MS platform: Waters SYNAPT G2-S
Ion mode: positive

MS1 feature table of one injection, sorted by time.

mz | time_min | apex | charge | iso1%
161.108 | 12.52 | 3.5e2 | - | -
221.074 | 12.52 | 2.9e2 | - | -
220.208 | 12.52 | 2.5e2 | - | -
258.278 | 12.52 | 2.2e2 | - | -
280.097 | 12.57 | 4.6e2 | - | -
226.216 | 12.57 | 2.8e2 | - | -
358.149 | 12.57 | 2.6e2 | - | -
203.092 | 12.57 | 2.0e2 | - | -
773.648 | 12.57 | 1.9e2 | - | -
837.731 | 12.57 | 1.7e2 | - | -
192.124 | 12.57 | 1.6e2 | - | -
849.762 | 12.65 | 6.7e2 | - | -
150.103 | 12.65 | 5.8e2 | - | -
216.128 | 12.65 | 4.3e2 | - | -
279.156 | 12.65 | 3.1e2 | - | -
192.137 | 12.65 | 2.9e2 | - | -
828.701 | 12.65 | 2.6e2 | - | -
361.146 | 12.65 | 2.3e2 | - | -
834.754 | 12.65 | 1.8e2 | - | -
199.097 | 12.65 | 1.6e2 | - | -
768.710 | 12.71 | 3.0e2 | - | -
701.639 | 12.71 | 3.0e2 | - | -
124.076 | 12.71 | 2.3e2 | - | -
167.081 | 12.71 | 1.5e2 | - | -
274.170 | 12.79 | 4.3e2 | - | -
155.155 | 12.79 | 2.6e2 | - | -
218.106 | 12.84 | 5.7e2 | - | -
136.087 | 12.84 | 5.0e2 | - | -
123.101 | 12.84 | 2.7e2 | - | -
150.091 | 12.90 | 3.1e2 | - | -
151.087 | 12.90 | 2.9e2 | - | -
617.515 | 12.90 | 2.9e2 | - | -
192.175 | 12.90 | 2.7e2 | - | -
767.654 | 12.90 | 2.6e2 | - | -
174.092 | 12.90 | 2.0e2 | - | -
368.427 | 12.90 | 1.9e2 | - | -
263.125 | 12.90 | 1.7e2 | - | -
282.280 | 12.90 | 1.4e2 | - | -
758.218 | 12.98 | 2.2e3 | 1 | 62
137.108 | 12.98 | 7.3e2 | - | -
279.194 | 12.98 | 7.3e2 | - | -
822.741 | 12.98 | 6.7e2 | - | -
547.471 | 12.98 | 5.9e2 | - | -
125.071 | 12.98 | 4.9e2 | - | -
164.144 | 12.98 | 4.6e2 | - | -
808.735 | 12.98 | 4.5e2 | - | -
153.102 | 12.98 | 2.6e2 | - | -
118.066 | 12.98 | 2.6e2 | - | -
200.236 | 12.98 | 2.6e2 | - | -
191.105 | 12.98 | 1.8e2 | - | -
277.138 | 12.98 | 1.7e2 | - | -
279.093 | 13.03 | 1.8e3 | - | -
577.512 | 13.03 | 1.6e3 | - | -
301.140 | 13.03 | 8.3e2 | - | -
261.110 | 13.03 | 8.1e2 | 1 | 18
849.768 | 13.03 | 7.2e2 | - | -
109.076 | 13.03 | 6.2e2 | - | -
103.076 | 13.03 | 4.8e2 | - | -
829.723 | 13.03 | 3.0e2 | - | -
239.089 | 13.03 | 2.9e2 | - | -
163.123 | 13.03 | 2.4e2 | - | -
769.709 | 13.03 | 2.4e2 | - | -
325.199 | 13.03 | 2.3e2 | - | -
277.177 | 13.03 | 2.2e2 | - | -
321.203 | 13.03 | 1.9e2 | - | -
549.486 | 13.11 | 1.5e3 | - | -
190.098 | 13.11 | 4.8e2 | - | -
355.289 | 13.11 | 4.1e2 | - | -
323.184 | 13.11 | 3.3e2 | - | -
191.128 | 13.11 | 3.0e2 | - | -
178.134 | 13.11 | 2.9e2 | - | -
165.049 | 13.11 | 2.5e2 | - | -
165.114 | 13.17 | 1.3e3 | - | -
293.171 | 13.17 | 5.3e2 | - | -
359.205 | 13.17 | 2.8e2 | - | -
307.152 | 13.17 | 2.3e2 | - | -
232.170 | 13.17 | 2.1e2 | - | -
154.098 | 13.17 | 1.9e2 | - | -
445.223 | 13.25 | 1.6e3 | - | -
213.111 | 13.25 | 1.3e3 | - | -
107.967 | 13.25 | 1.0e3 | - | -
805.699 | 13.25 | 9.6e2 | - | -
184.889 | 13.25 | 9.3e2 | - | -
311.255 | 13.25 | 8.2e2 | - | -
301.075 | 13.25 | 7.9e2 | - | -
337.105 | 13.25 | 7.5e2 | - | -
297.238 | 13.25 | 6.5e2 | - | -
335.124 | 13.25 | 6.3e2 | - | -
798.627 | 13.25 | 5.5e2 | - | -
773.619 | 13.25 | 5.4e2 | - | -
213.146 | 13.25 | 5.4e2 | - | -
797.621 | 13.25 | 5.4e2 | - | -
385.292 | 13.25 | 5.4e2 | - | -
774.670 | 13.25 | 4.9e2 | - | -
309.206 | 13.25 | 4.6e2 | - | -
759.610 | 13.25 | 4.3e2 | - | -
178.123 | 13.25 | 3.7e2 | - | -
573.486 | 13.31 | 3.4e3 | 1 | 42
216.923 | 13.31 | 3.2e3 | - | -
194.118 | 13.31 | 2.9e3 | - | -
